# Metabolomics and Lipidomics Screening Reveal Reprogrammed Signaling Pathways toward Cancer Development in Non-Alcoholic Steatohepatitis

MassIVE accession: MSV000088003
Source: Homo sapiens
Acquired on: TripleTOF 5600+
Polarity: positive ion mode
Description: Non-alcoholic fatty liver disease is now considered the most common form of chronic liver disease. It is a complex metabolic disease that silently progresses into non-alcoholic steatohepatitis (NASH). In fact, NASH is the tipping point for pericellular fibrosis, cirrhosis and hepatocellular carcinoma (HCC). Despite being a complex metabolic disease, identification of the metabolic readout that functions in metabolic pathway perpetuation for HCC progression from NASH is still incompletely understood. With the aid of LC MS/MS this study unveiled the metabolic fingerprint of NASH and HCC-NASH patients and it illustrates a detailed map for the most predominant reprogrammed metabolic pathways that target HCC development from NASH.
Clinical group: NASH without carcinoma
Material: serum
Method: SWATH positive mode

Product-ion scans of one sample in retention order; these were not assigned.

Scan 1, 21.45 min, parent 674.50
Peak,mz,RelativeIntensity
1,105.0716,5
2,184.0749,100
3,429.0952,6
4,647.3589,7
5,650.4403,6
6,651.2769,6
7,651.4371,6
8,652.4555,7
9,653.3198,6
10,653.4431,38
11,654.3744,5
12,654.4446,22
13,655.4252,18
14,656.4214,8
15,657.4397,26
16,658.4061,5
17,658.5074,16
18,659.4188,15
19,659.5148,5
20,661.4096,13
21,661.5245,18
22,662.4182,6
23,662.5117,10
24,663.4441,24
25,664.4470,13
26,665.4128,16
27,667.4490,9
28,669.4200,8
29,670.4698,13
30,671.4354,17
31,672.4152,4

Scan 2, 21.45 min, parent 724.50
Peak,mz,RelativeIntensity
1,184.0733,83
2,185.0768,11
3,664.4730,5
4,680.4423,14
5,681.4445,6
6,701.5633,100
7,702.5654,63
8,703.5660,21
9,704.5593,6
10,711.4976,4
11,713.4881,4
12,715.5590,5

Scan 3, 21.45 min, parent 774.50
Peak,mz,RelativeIntensity
1,184.0709,33
2,185.0746,7
3,737.4500,11
4,738.4467,6
5,739.4538,5
6,758.5648,100
7,759.5692,66
8,760.5771,48
9,761.5837,20
10,762.5859,6
11,766.5687,6
12,768.5869,7
13,769.5795,5
14,770.5130,6

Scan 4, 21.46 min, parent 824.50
Peak,mz,RelativeIntensity
1,162.9544,5
2,184.0724,38
3,185.0749,5
4,550.5125,5
5,747.4863,5
6,758.5786,4
7,761.4504,9
8,763.4691,14
9,764.4718,11
10,765.4734,10
11,787.4792,4
12,800.5448,16
13,801.5490,11
14,804.5399,22
15,805.5464,14
16,806.5647,40
17,807.5634,20
18,808.5829,63
19,809.5870,35
20,810.5989,63
21,811.5107,4
22,811.6071,37
23,812.5291,7
24,812.6234,13
25,813.6081,11
26,814.5821,6
27,815.5365,7
28,816.5765,8
29,818.5858,12
30,819.5984,6
31,820.5242,48
32,821.5239,25
33,822.5403,100

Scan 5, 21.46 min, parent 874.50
Peak,mz,RelativeIntensity
1,599.5042,32
2,600.5082,20
3,627.5380,25
4,739.5237,35
5,740.5187,20
6,796.5192,89
7,797.5297,44
8,798.5328,39
9,799.5493,23
10,822.5441,28
11,850.5655,79
12,850.6265,23
13,851.5570,54
14,851.6309,20
15,852.5402,41
16,853.4786,21
17,853.5548,37
18,854.4886,100
19,855.5127,72
20,856.5381,97
21,857.4758,23
22,857.5588,55
23,858.4810,20
24,858.5612,59
25,859.5433,65
26,860.5210,23
27,860.6150,20
28,861.5244,22
29,862.5453,35
30,864.5435,25
31,865.5696,24
32,866.5181,62
33,867.5142,28
34,870.4702,66
35,872.4656,40
36,872.5714,46

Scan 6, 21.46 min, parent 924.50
Peak,mz,RelativeIntensity
1,499.2881,57
2,627.5390,81
3,628.5389,33
4,739.5139,72
5,796.5190,86
6,797.5179,58
7,798.5367,50
8,825.5910,34
9,901.5435,37
10,902.5341,45
11,903.5061,52
12,904.4928,66
13,905.4660,33
14,905.5396,37
15,906.2661,32
16,906.4950,36
17,906.6310,38
18,907.2952,30
19,907.5440,49
20,908.7133,50
21,909.5307,100
22,910.3605,38
23,912.6757,33
24,913.5613,49
25,914.5959,32
26,915.0109,32
27,915.4174,54
28,916.5052,45
29,917.4288,35
30,917.5650,38
31,918.4322,31
32,919.4803,67
33,921.4984,44
34,922.0185,35
35,922.5084,71
36,924.4993,52

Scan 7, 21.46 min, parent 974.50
Peak,mz,RelativeIntensity
1,489.3561,37
2,491.3636,44
3,503.3151,43
4,513.3583,46
5,515.3807,42
6,531.3580,51
7,541.2690,40
8,543.2592,35
9,545.3425,35
10,551.3217,81
11,567.2759,41
12,573.3310,38
13,680.4328,39
14,739.5121,44
15,740.4995,37
16,741.5230,49
17,796.5399,59
18,952.4957,40
19,953.4976,38
20,957.4184,59
21,957.6593,53
22,958.4499,40
23,959.6680,38
24,960.5795,34
25,963.4919,83
26,964.1501,50
27,964.5481,48
28,964.7346,48
29,965.0143,46
30,965.5008,100
31,965.7141,38
32,968.4722,40
33,968.6607,36
34,969.6290,50
35,971.6125,56
36,972.6232,36

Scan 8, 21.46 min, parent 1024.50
Peak,mz,RelativeIntensity
1,515.2492,39
2,525.2674,52
3,539.2616,45
4,541.2738,84
5,543.2610,40
6,545.2606,42
7,556.3023,44
8,559.2273,46
9,567.2772,50
10,569.3095,52
11,573.3472,65
12,581.2415,40
13,739.5036,86
14,740.4944,55
15,796.5284,100
16,797.5151,66
17,799.5206,42
18,1001.4882,71
19,1004.3519,69
20,1005.3132,48
21,1006.6178,81
22,1007.4803,45
23,1007.5897,59
24,1007.6811,72
25,1009.5177,71
26,1010.5016,69
27,1011.6057,62
28,1013.5975,48
29,1014.6031,43
30,1015.6905,67
31,1016.7179,67
32,1018.4185,100
33,1020.3069,43
34,1020.6455,50
35,1022.5308,82
36,1022.7935,67

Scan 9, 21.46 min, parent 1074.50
Peak,mz,RelativeIntensity
1,531.3467,61
2,563.3311,55
3,567.2715,45
4,569.2850,47
5,586.2702,42
6,601.2698,56
7,739.5034,52
8,796.5203,93
9,797.5178,86
10,798.5506,51
11,806.5547,56
12,822.5366,42
13,1052.6577,51
14,1053.6031,48
15,1053.7372,70
16,1055.6753,51
17,1057.6592,54
18,1057.7327,49
19,1059.7258,54
20,1061.3247,75
21,1061.6549,70
22,1062.6830,46
23,1062.7974,49
24,1064.6620,78
25,1066.7262,43
26,1067.6321,43
27,1068.6477,100
28,1069.6970,75
29,1070.7120,68
30,1071.5769,84
31,1072.6647,92
32,1072.7657,43

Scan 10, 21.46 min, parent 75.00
Peak,mz,RelativeIntensity
1,53.0004,19
2,53.0380,6
3,59.0481,100
4,60.0467,6
5,60.0800,4
6,61.0289,13
7,69.0429,16

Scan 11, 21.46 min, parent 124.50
Peak,mz,RelativeIntensity
1,53.0377,8
2,55.0528,11
3,57.0669,7
4,58.0668,22
5,59.0488,100
6,59.0717,11
7,60.0492,8
8,61.0284,12
9,65.0397,37
10,67.0532,9
11,69.0341,12
12,70.0669,11
13,72.0816,8
14,73.0629,20
15,77.0394,22
16,79.0546,7
17,89.0589,7
18,91.0518,12
19,93.0320,6
20,93.0582,13
21,95.0434,7
22,100.0746,7
23,103.0546,14
24,106.0668,15
25,108.0734,23
26,109.0114,11
27,109.0725,9
28,110.0595,7
29,114.0930,12
30,118.0586,6
31,118.0865,55
32,120.0788,7
33,121.0311,21
34,121.1045,6
35,122.0312,7
36,122.0991,24

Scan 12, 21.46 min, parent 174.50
Peak,mz,RelativeIntensity
1,55.0554,6
2,57.0691,10
3,73.0644,8
4,79.0555,8
5,81.0686,6
6,91.0535,13
7,93.0657,10
8,95.0841,6
9,102.0902,17
10,112.8947,8
11,117.0675,9
12,120.0798,7
13,121.0986,12
14,123.0784,6
15,133.0682,7
16,134.0626,7
17,135.0444,19
18,143.0773,8
19,145.0913,8
20,149.0225,26
21,150.0277,17
22,152.0644,8
23,156.0402,6
24,156.0793,12
25,157.0904,18
26,158.0984,12
27,158.1540,100
28,159.1066,6
29,159.1583,9
30,162.1132,12
31,163.0392,10
32,163.1321,11
33,165.1366,9
34,169.0757,8
35,170.0943,14
36,171.1008,8

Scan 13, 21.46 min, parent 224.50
Peak,mz,RelativeIntensity
1,67.0537,20
2,69.0691,14
3,79.0535,23
4,81.0697,19
5,91.0536,21
6,93.0680,27
7,95.0851,23
8,105.0687,30
9,107.0857,17
10,119.0865,18
11,121.1027,14
12,131.0834,15
13,133.1040,16
14,135.0801,14
15,135.1164,14
16,137.0949,15
17,145.1033,20
18,147.1174,13
19,149.0237,93
20,149.0970,14
21,159.0667,22
22,161.1331,17
23,163.1491,18
24,173.0867,17
25,175.1505,22
26,189.1617,14
27,203.1423,18
28,204.1465,15
29,205.1589,100
30,206.1640,16
31,207.1731,14
32,209.1551,21
33,217.1051,20
34,219.1737,39
35,220.1834,35
36,221.1757,20

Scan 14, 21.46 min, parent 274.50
Peak,mz,RelativeIntensity
1,81.0694,4
2,95.0850,5
3,149.0225,100
4,150.0268,13
5,205.0864,7
6,256.2653,8
7,270.2826,5

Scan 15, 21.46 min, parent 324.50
Peak,mz,RelativeIntensity
1,57.0704,11
2,69.0700,12
3,71.0859,11
4,81.0696,10
5,83.0854,8
6,89.0591,7
7,95.0858,13
8,97.1010,7
9,109.0999,7
10,121.1022,8
11,123.1171,7
12,133.0947,8
13,135.1169,7
14,147.0838,13
15,149.1331,7
16,151.0994,16
17,163.1451,7
18,239.2388,20
19,240.2394,8
20,281.2378,8
21,283.1720,7
22,291.2365,22
23,294.2453,7
24,304.3016,15
25,307.2466,9
26,309.2431,100
27,310.2456,25
28,311.2953,9
29,312.3669,26
30,313.2760,76
31,314.2791,19
32,315.1710,13
33,317.1167,6
34,319.2840,13
35,321.3146,11
36,322.3205,10

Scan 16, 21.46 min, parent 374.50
Peak,mz,RelativeIntensity
1,89.0603,10
2,95.0869,6
3,121.1013,6
4,129.0552,7
5,133.0860,18
6,149.0233,29
7,151.0967,12
8,157.0977,6
9,163.1504,7
10,167.0359,9
11,177.1151,7
12,195.1231,41
13,259.1773,7
14,303.3024,10
15,313.2585,8
16,321.3184,18
17,333.2944,10
18,335.2837,7
19,338.3429,100
20,339.3445,27
21,340.3532,7
22,341.2863,8
23,353.2700,12
24,355.0745,7
25,355.2671,21
26,357.2778,11
27,359.2937,22
28,360.2933,7
29,361.2948,10
30,363.3065,11
31,365.2865,6
32,369.2856,6
33,370.3326,8
34,371.2495,8
35,371.3061,8
36,372.2784,9

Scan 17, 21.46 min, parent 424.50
Peak,mz,RelativeIntensity
1,133.0896,40
2,161.1333,15
3,185.0824,16
4,189.1656,16
5,207.1764,15
6,207.2130,16
7,239.1510,80
8,249.2250,19
9,267.2346,23
10,359.3007,15
11,361.3111,34
12,367.3023,15
13,371.3027,21
14,373.3099,19
15,375.3299,23
16,377.3307,25
17,385.3130,65
18,386.3150,22
19,387.3250,41
20,389.3165,33
21,397.3131,15
22,401.3242,41
23,403.3244,95
24,404.3227,36
25,405.3384,69
26,406.3456,15
27,407.3338,21
28,411.3269,25
29,413.3398,23
30,415.3055,100
31,416.2900,21
32,417.3388,46
33,418.3381,19
34,419.3194,34
35,421.3418,76
36,422.3469,28

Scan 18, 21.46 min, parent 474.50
Peak,mz,RelativeIntensity
1,223.1712,32
2,279.2327,43
3,281.2494,41
4,283.1793,39
5,389.3421,35
6,401.3463,38
7,403.3580,43
8,405.3674,42
9,413.3462,42
10,415.3551,53
11,417.3696,56
12,419.3524,42
13,429.3422,53
14,431.3569,81
15,432.3590,31
16,433.3698,54
17,435.3571,40
18,437.3469,43
19,439.3625,38
20,441.3727,37
21,445.3372,43
22,447.3526,63
23,449.3645,76
24,450.3696,32
25,451.3666,40
26,453.3519,35
27,455.3552,53
28,457.3679,48
29,459.3049,100
30,460.3103,35
31,461.3275,67
32,463.3467,71
33,464.3547,36
34,465.3655,72
35,467.3760,79
36,469.3538,31

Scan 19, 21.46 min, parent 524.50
Peak,mz,RelativeIntensity
1,249.1866,20
2,279.2339,21
3,281.0539,20
4,405.3024,21
5,419.3583,23
6,457.3726,29
7,473.3683,34
8,475.3878,55
9,476.3892,23
10,485.3968,21
11,491.3752,27
12,493.3948,37
13,499.3817,54
14,500.3839,25
15,501.3955,78
16,502.4008,36
17,503.3210,100
18,503.4081,35
19,504.3279,34
20,504.4154,24
21,505.3332,88
22,506.3348,28
23,507.3510,62
24,508.3600,30
25,509.3823,51
26,510.3866,26
27,511.3537,26
28,513.3612,61
29,514.3609,23
30,515.3748,62
31,516.3770,23
32,517.3893,70
33,518.3935,29
34,519.4059,52
35,520.4111,23
36,521.4163,24

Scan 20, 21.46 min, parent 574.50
Peak,mz,RelativeIntensity
1,279.2318,37
2,501.3951,13
3,517.3911,29
4,519.4058,24
5,535.3997,14
6,537.4137,14
7,545.4939,17
8,547.4631,11
9,550.6287,23
10,551.3685,49
11,551.6343,11
12,552.4113,31
13,553.3497,18
14,553.4154,18
15,555.3469,50
16,556.3512,24
17,557.3674,100
18,558.3730,36
19,559.3853,41
20,559.4662,42
21,560.3842,23
22,560.4678,22
23,561.4878,37
24,562.4058,19
25,562.4921,16
26,563.4285,21
27,564.4141,11
28,565.3701,14
29,567.2886,17
30,569.3008,20
31,570.4517,20
32,571.3339,25
33,571.4341,11

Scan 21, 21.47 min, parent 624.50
Peak,mz,RelativeIntensity
1,184.0740,20
2,355.0722,27
3,591.4616,11
4,600.4830,11
5,601.3960,22
6,601.4788,26
7,602.4791,12
8,603.4066,17
9,603.4958,36
10,604.5010,14
11,605.3710,10
12,605.4284,21
13,606.4418,23
14,607.3780,26
15,607.4407,22
16,608.4324,11
17,609.4586,33
18,610.1852,49
19,610.4699,11
20,611.1839,24
21,611.3129,16
22,612.1862,22
23,612.3462,14
24,613.3362,15
25,613.4351,17
26,614.4790,38
27,615.3429,13
28,615.4423,58
29,616.4376,37
30,617.4616,71
31,618.4641,36
32,619.4800,100
33,620.4752,44
34,621.4114,13
35,621.4682,30
36,622.4468,16

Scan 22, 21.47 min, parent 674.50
Peak,mz,RelativeIntensity
1,105.0703,6
2,184.0746,100
3,413.3286,4
4,429.0940,5
5,651.2650,4
6,651.4651,12
7,652.4727,6
8,653.2958,4
9,653.4477,40
10,654.4442,24
11,655.4214,18
12,656.4276,6
13,657.3776,7
14,657.4368,20
15,658.4410,6
16,658.5070,12
17,659.4070,14
18,661.4155,16
19,661.5273,20
20,662.4340,10
21,662.5322,8
22,663.4373,22
23,664.4421,17
24,665.4316,12
25,667.4580,7
26,669.4428,5
27,670.4646,16
28,671.4670,18
29,672.4166,5

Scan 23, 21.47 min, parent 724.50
Peak,mz,RelativeIntensity
1,184.0743,83
2,185.0772,10
3,540.4803,5
4,664.4692,7
5,680.4462,22
6,681.4465,12
7,701.5626,100
8,702.5670,61
9,703.5693,22
10,704.5705,7
11,707.4833,6
12,711.4927,4
13,713.4960,5
14,715.5720,5
15,719.5725,6

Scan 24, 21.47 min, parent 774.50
Peak,mz,RelativeIntensity
1,184.0733,34
2,185.0769,8
3,737.4587,15
4,738.4591,6
5,739.4638,7
6,758.5707,100
7,759.5751,63
8,760.5827,50
9,761.5895,20
10,762.5916,7
11,766.5774,7
12,768.5932,7
13,769.5901,5
14,770.5201,6
15,772.5589,5

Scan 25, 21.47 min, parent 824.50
Peak,mz,RelativeIntensity
1,162.9534,5
2,184.0736,55
3,550.5193,4
4,568.5290,5
5,747.4783,6
6,758.5804,7
7,761.4460,7
8,763.4700,19
9,764.4711,5
10,765.4774,11
11,787.4713,5
12,800.5455,13
13,801.5505,13
14,804.5376,22
15,805.5361,15
16,806.5615,41
17,807.5695,22
18,808.5887,80
19,809.6019,46
20,810.6046,85
21,811.6124,50
22,812.5306,7
23,812.6301,17
24,813.6035,4
25,813.6681,6
26,814.5789,7
27,815.5558,11
28,816.5841,8
29,817.5447,5
30,818.5934,16
31,819.6140,8
32,820.5308,44
33,821.5316,24
34,822.5433,100

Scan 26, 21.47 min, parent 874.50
Peak,mz,RelativeIntensity
1,184.0726,27
2,599.5089,74
3,600.5017,30
4,627.5441,39
5,739.5215,61
6,780.5493,29
7,796.5330,100
8,797.5240,47
9,798.5244,26
10,822.5513,28
11,850.5617,76
12,851.5621,35
13,852.5917,28
14,853.5034,24
15,853.5797,25
16,854.4904,87
17,855.4750,51
18,855.5490,26
19,856.4919,32
20,856.5558,96
21,857.5522,80
22,858.5716,47
23,859.5172,29
24,860.5302,37
25,861.5378,26
26,864.5015,29
27,865.5204,37
28,866.5280,50
29,867.5310,32
30,868.5152,27
31,870.4683,45
32,871.4566,31
33,871.5720,24
34,872.4576,52
35,872.5579,72
36,872.6840,28

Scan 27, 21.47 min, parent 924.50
Peak,mz,RelativeIntensity
1,475.3470,22
2,627.5370,100
3,628.5475,60
4,739.5147,63
5,796.5239,79
6,797.5438,25
7,798.5358,42
8,799.5568,29
9,887.5587,20
10,901.5291,47
11,902.5868,20
12,903.5309,21
13,903.5935,20
14,904.4960,35
15,904.6583,23
16,905.4966,26
17,905.5955,34
18,906.4813,31
19,906.5579,30
20,907.5329,40
21,908.6036,20
22,909.5424,65
23,910.5428,48
24,911.5924,64
25,911.6673,20
26,913.4319,25
27,913.6085,27
28,914.4082,32
29,916.5630,26
30,917.5739,20
31,918.5506,21
32,919.4789,48
33,920.6223,29
34,921.4703,20
35,921.6076,23

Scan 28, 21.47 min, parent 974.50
Peak,mz,RelativeIntensity
1,489.3611,42
2,501.3904,38
3,503.3098,73
4,505.3257,99
5,508.3951,38
6,513.3520,45
7,515.3701,49
8,523.3217,39
9,529.2836,38
10,529.3260,76
11,531.3375,44
12,541.2549,40
13,543.2842,52
14,545.3233,47
15,547.3437,43
16,551.3090,46
17,556.3430,43
18,739.5092,100
19,763.4789,40
20,822.5407,58
21,823.5572,45
22,951.5814,43
23,954.7107,38
24,955.5994,51
25,956.3833,69
26,958.5825,39
27,958.6362,47
28,961.6099,65
29,963.4669,100
30,963.5742,41
31,964.6735,63
32,965.4800,71
33,966.6863,67
34,969.5867,49
35,971.4061,45
36,971.5974,74

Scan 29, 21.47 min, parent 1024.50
Peak,mz,RelativeIntensity
1,525.3552,47
2,529.3224,37
3,549.2896,39
4,551.3152,45
5,559.3942,55
6,560.3997,42
7,561.2913,38
8,567.2835,69
9,575.3627,52
10,585.2941,37
11,739.5231,68
12,740.5274,47
13,780.5603,45
14,796.5233,100
15,797.5268,51
16,798.5343,40
17,822.5342,42
18,1001.5831,40
19,1001.6714,61
20,1002.3909,43
21,1003.6138,49
22,1004.3356,51
23,1006.6248,75
24,1008.4960,37
25,1008.6166,55
26,1010.4401,45
27,1011.5704,63
28,1011.6857,59
29,1013.5314,37
30,1013.6725,88
31,1015.6883,37
32,1017.5742,45
33,1017.6467,39
34,1018.4709,51
35,1022.6268,43

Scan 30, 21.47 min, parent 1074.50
Peak,mz,RelativeIntensity
1,569.2988,52
2,595.3279,41
3,739.5217,91
4,740.5226,54
5,796.5243,100
6,797.5344,63
7,798.5334,64
8,1045.4885,44
9,1052.5784,44
10,1053.6375,53
11,1055.0033,44
12,1055.7695,44
13,1056.7150,56
14,1057.4579,49
15,1057.6804,69
16,1058.7992,64
17,1059.7090,53
18,1060.5941,64
19,1061.5775,67
20,1062.6506,97
21,1063.5425,47
22,1064.6541,51
23,1065.5312,40
24,1067.5942,76
25,1067.6880,49
26,1068.7368,76
27,1069.7079,98
28,1070.0145,40
29,1070.6824,42
30,1072.7767,49

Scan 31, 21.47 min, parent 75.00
Peak,mz,RelativeIntensity
1,53.0019,9
2,53.0378,6
3,59.0487,100
4,60.0478,11
5,61.0306,8
6,65.0373,5
7,69.0430,11
8,72.0804,5

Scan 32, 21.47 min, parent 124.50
Peak,mz,RelativeIntensity
1,51.0233,6
2,58.0668,24
3,59.0502,100
4,59.0743,9
5,60.0487,9
6,61.0653,10
7,65.0399,39
8,66.0426,8
9,69.0712,5
10,70.0677,9
11,72.0802,12
12,73.0650,15
13,77.0400,24
14,78.0354,9
15,79.0526,7
16,80.0491,10
17,81.0706,5
18,85.0645,9
19,91.0549,11
20,93.0354,9
21,93.0591,18
22,95.0424,7
23,97.0892,7
24,103.0564,9
25,106.0646,9
26,107.0714,11
27,108.0832,8
28,109.0141,12
29,111.0863,5
30,114.0920,11
31,115.0573,7
32,118.0878,64
33,120.0800,10
34,121.0291,24
35,121.0814,11
36,122.0967,21

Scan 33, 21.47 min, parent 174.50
Peak,mz,RelativeIntensity
1,55.0544,9
2,57.0711,10
3,73.0655,9
4,77.0386,8
5,81.0708,9
6,89.0622,8
7,91.0550,11
8,93.0667,11
9,102.0932,15
10,105.0702,12
11,107.0500,7
12,115.0515,9
13,119.0865,9
14,120.0836,9
15,121.1021,8
16,130.0681,8
17,131.0869,12
18,135.0442,10
19,135.1133,14
20,136.0889,9
21,149.0254,51
22,150.0306,7
23,152.0640,8
24,152.1458,13
25,156.0423,9
26,157.0895,8
27,158.1023,16
28,158.1561,100
29,159.1582,13
30,162.1147,12
31,163.0405,7
32,164.0502,8
33,164.1317,13
34,170.0936,13
35,171.1451,11
36,172.1002,16

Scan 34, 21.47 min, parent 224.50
Peak,mz,RelativeIntensity
1,55.0519,10
2,67.0531,17
3,77.0378,12
4,79.0526,17
5,81.0681,12
6,91.0533,22
7,93.0684,27
8,95.0848,15
9,105.0689,14
10,107.0837,11
11,109.1022,11
12,119.0844,18
13,121.0281,12
14,121.0996,20
15,129.0681,15
16,131.0823,15
17,133.0989,14
18,135.0813,9
19,135.1158,15
20,145.1010,25
21,147.1156,10
22,149.0217,69
23,149.0929,11
24,159.0642,15
25,161.1299,12
26,163.1451,16
27,173.0828,10
28,177.1292,11
29,187.1444,13
30,205.1568,100
31,206.1614,16
32,207.1727,12
33,212.1088,10
34,217.1089,13
35,219.1708,15
36,220.1815,28

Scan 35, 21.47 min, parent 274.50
Peak,mz,RelativeIntensity
1,57.0693,5
2,81.0696,4
3,149.0225,100
4,150.0264,9
5,205.0862,7
6,256.2640,8
7,270.2795,7

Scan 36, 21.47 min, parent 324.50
Peak,mz,RelativeIntensity
1,57.0691,11
2,69.0687,6
3,71.0851,8
4,81.0688,8
5,85.0991,7
6,95.0851,12
7,97.1001,6
8,109.1003,7
9,123.1176,8
10,133.0985,8
11,147.0793,13
12,149.1313,7
13,151.0955,15
14,165.1273,8
15,239.2378,21
16,240.2384,7
17,249.1852,7
18,263.2391,7
19,281.2469,8
20,291.2336,27
21,292.2403,7
22,303.3090,6
23,304.2987,10
24,305.2987,8
25,307.2331,10
26,309.2424,100
27,310.2453,33
28,311.1663,7
29,311.2473,7
30,311.2927,12
31,312.3626,19
32,313.2723,96
33,314.2752,22
34,315.1712,7
35,320.2973,8
36,321.3158,12

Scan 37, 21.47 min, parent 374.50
Peak,mz,RelativeIntensity
1,71.0860,7
2,89.0608,8
3,129.0547,8
4,133.0908,14
5,135.1186,8
6,149.0238,40
7,151.0975,14
8,195.1253,42
9,225.1645,7
10,303.3104,9
11,321.3185,15
12,333.3074,6
13,335.2986,7
14,337.2853,8
15,338.3462,100
16,339.3467,24
17,341.1010,8
18,341.2823,10
19,347.2894,13
20,349.2983,9
21,353.2675,19
22,354.2883,7
23,355.0742,11
24,355.2772,12
25,356.3585,9
26,357.2825,8
27,359.2963,16
28,360.3067,10
29,361.3127,12
30,363.3122,21
31,365.2890,13
32,367.2645,7
33,368.3953,9
34,369.2622,8
35,371.2565,15
36,372.2722,8

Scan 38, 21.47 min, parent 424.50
Peak,mz,RelativeIntensity
1,133.0889,31
2,149.0224,15
3,185.0782,24
4,189.1642,14
5,207.1752,15
6,239.1502,76
7,249.2237,14
8,279.2338,14
9,359.3017,15
10,361.3132,34
11,369.3161,14
12,371.2938,14
13,373.3128,15
14,375.3254,27
15,377.3416,33
16,385.3135,52
17,386.3168,20
18,387.3237,35
19,389.3280,31
20,391.3409,21
21,399.3313,15
22,401.3249,35
23,403.3241,100
24,404.3279,32
25,405.3323,57
26,406.3410,18
27,409.3034,14
28,411.3238,21
29,413.3403,28
30,415.3123,94
31,416.3194,34
32,417.3480,28
33,418.3324,18
34,419.3205,39
35,421.3412,79
36,422.3439,32

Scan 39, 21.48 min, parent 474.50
Peak,mz,RelativeIntensity
1,223.1697,32
2,279.2347,37
3,281.2478,33
4,283.1791,36
5,389.3417,32
6,401.3464,41
7,403.3582,43
8,405.3587,42
9,411.3308,31
10,413.3448,46
11,415.3570,49
12,417.3661,63
13,419.3540,44
14,429.3439,53
15,431.3553,77
16,432.3605,30
17,433.3696,51
18,435.3651,37
19,437.3484,44
20,439.3593,41
21,441.3718,39
22,445.3361,47
23,447.3500,58
24,449.3659,80
25,451.3636,39
26,453.3514,33
27,455.3549,52
28,457.3697,50
29,459.3072,100
30,460.3101,35
31,461.3259,63
32,463.3520,74
33,464.3576,33
34,465.3672,76
35,467.3763,64
36,469.3515,34

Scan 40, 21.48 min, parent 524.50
Peak,mz,RelativeIntensity
1,249.1858,24
2,281.0534,22
3,405.3006,22
4,419.3549,28
5,457.3709,28
6,473.3641,32
7,475.3897,59
8,476.3867,23
9,483.3851,26
10,485.3955,26
11,491.3759,33
12,493.3894,40
13,499.3809,62
14,500.3848,23
15,501.3939,93
16,502.3966,35
17,503.3198,100
18,503.4074,36
19,504.3279,32
20,504.4084,22
21,505.3294,87
22,506.3344,34
23,507.3479,72
24,508.3488,25
25,509.3784,56
26,510.3866,27
27,511.3521,27
28,513.3572,67
29,514.3629,22
30,515.3732,74
31,516.3772,26
32,517.3895,79
33,518.3907,32
34,519.4057,56
35,520.4098,33
36,521.4147,30
